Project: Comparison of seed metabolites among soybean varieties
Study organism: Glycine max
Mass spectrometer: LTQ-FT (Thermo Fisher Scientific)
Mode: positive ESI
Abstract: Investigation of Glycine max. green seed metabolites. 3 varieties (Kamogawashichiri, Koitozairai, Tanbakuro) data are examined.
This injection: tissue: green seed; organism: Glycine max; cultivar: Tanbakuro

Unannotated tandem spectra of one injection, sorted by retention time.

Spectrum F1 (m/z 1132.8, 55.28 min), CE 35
665.4:3
1043.3:5
1101.4:100
1102.4:3

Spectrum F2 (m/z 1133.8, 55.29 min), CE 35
1043.6:3
1044.5:2
1101.5:100
1102.5:45

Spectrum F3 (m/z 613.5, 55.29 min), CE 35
259.2:10
335.3:14
337.4:9
433.6:10
451.3:11
489.5:12
503.6:24
521.5:39
522.6:14
539.5:33
540.5:10
557.5:12
595.4:100
596.5:36

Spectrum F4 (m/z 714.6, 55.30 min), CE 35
516.5:4
534.4:20
552.2:3
571.6:3
573.4:6
574.5:3
597.5:5
598.4:7
600.6:2
601.6:2
615.5:2
695.7:14
696.4:100
697.3:6

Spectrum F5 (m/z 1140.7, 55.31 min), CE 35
914.2:2
1010.6:3
1011.6:5
1053.7:3
1081.6:100
1082.7:58
1083.6:22
1084.6:7
1111.6:3
1121.7:47
1122.7:17
1123.7:7
1124.8:5

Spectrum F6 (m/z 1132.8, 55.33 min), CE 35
665.4:3
1043.4:3
1101.4:100
1102.5:3

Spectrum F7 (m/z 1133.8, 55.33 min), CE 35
1043.5:2
1044.6:2
1101.5:100
1102.5:46

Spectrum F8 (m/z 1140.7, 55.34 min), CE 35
914.6:2
1010.6:4
1011.7:2
1053.5:3
1081.6:100
1082.7:63
1083.7:21
1084.8:8
1111.7:2
1121.7:39
1122.7:24
1123.7:7

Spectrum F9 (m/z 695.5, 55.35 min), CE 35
317.4:4
516.6:3
561.5:2
595.5:9
597.5:100
598.5:24
663.3:10
664.3:4
677.4:3

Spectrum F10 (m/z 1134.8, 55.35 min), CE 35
1043.6:3
1044.5:3
1101.5:100
1102.5:91
1103.5:25

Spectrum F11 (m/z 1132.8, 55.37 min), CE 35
665.5:3
892.4:2
1043.5:5
1101.4:100
1102.5:2

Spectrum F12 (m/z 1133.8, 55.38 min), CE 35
1043.4:3
1101.5:100
1102.5:48

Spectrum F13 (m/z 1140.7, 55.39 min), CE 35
1010.5:5
1011.5:3
1054.8:2
1081.6:100
1082.6:70
1083.7:22
1084.8:7
1111.7:5
1112.8:2
1121.7:39
1122.7:24
1123.7:10
1124.7:3

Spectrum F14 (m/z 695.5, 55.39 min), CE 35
317.3:4
487.5:2
595.5:8
597.4:100
598.6:30
663.4:9
664.3:2
665.5:2
677.6:2

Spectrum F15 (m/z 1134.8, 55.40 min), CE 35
1101.5:100
1102.5:86
1103.5:19

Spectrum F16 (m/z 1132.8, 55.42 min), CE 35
1043.4:3
1101.5:100
1102.5:3

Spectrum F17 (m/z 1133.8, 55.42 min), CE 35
1043.5:3
1101.5:100
1102.5:47

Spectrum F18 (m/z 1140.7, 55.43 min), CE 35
914.7:3
1010.7:4
1011.8:3
1053.6:3
1054.8:3
1081.7:100
1082.7:55
1083.7:19
1084.8:5
1112.0:2
1121.7:39
1122.6:22
1123.6:8

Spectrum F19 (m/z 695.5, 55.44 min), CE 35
317.4:4
499.5:2
541.6:3
595.5:6
597.5:100
598.6:25
663.3:11
664.4:6
677.5:4

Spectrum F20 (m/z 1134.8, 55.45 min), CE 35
1101.5:100
1102.5:94
1103.6:20

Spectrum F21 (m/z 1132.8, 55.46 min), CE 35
665.4:3
1043.5:5
1101.5:100
1102.5:3

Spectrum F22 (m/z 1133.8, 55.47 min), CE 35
665.4:2
1043.5:3
1044.4:2
1101.5:100
1102.5:47

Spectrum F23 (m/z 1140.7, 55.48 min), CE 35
1010.5:5
1011.6:3
1053.7:3
1054.6:4
1081.0:5
1081.6:100
1082.7:65
1083.6:19
1084.7:5
1111.7:4
1121.6:42
1122.7:26
1123.7:8
1124.7:2

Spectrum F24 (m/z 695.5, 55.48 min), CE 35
317.4:4
337.5:2
595.5:7
596.9:13
597.6:100
598.6:30
663.3:9
664.3:3
665.5:2
677.4:2

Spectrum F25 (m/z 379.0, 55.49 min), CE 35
310.0:100
311.0:13
312.0:28

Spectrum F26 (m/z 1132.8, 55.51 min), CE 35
665.4:4
1043.6:4
1083.7:3
1101.5:100

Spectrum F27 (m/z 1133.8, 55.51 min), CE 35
665.4:2
1043.6:3
1101.4:100
1102.5:53

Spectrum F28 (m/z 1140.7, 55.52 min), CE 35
914.5:2
1010.6:4
1011.6:4
1053.6:5
1081.6:100
1082.7:64
1083.7:23
1084.7:5
1111.6:3
1121.7:43
1122.7:23
1123.7:10
1124.8:2

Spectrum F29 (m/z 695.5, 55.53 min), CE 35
595.6:5
597.4:100
598.5:24
663.3:7
664.2:2
677.4:3

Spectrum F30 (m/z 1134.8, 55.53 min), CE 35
1101.5:100
1102.5:82
1103.6:19
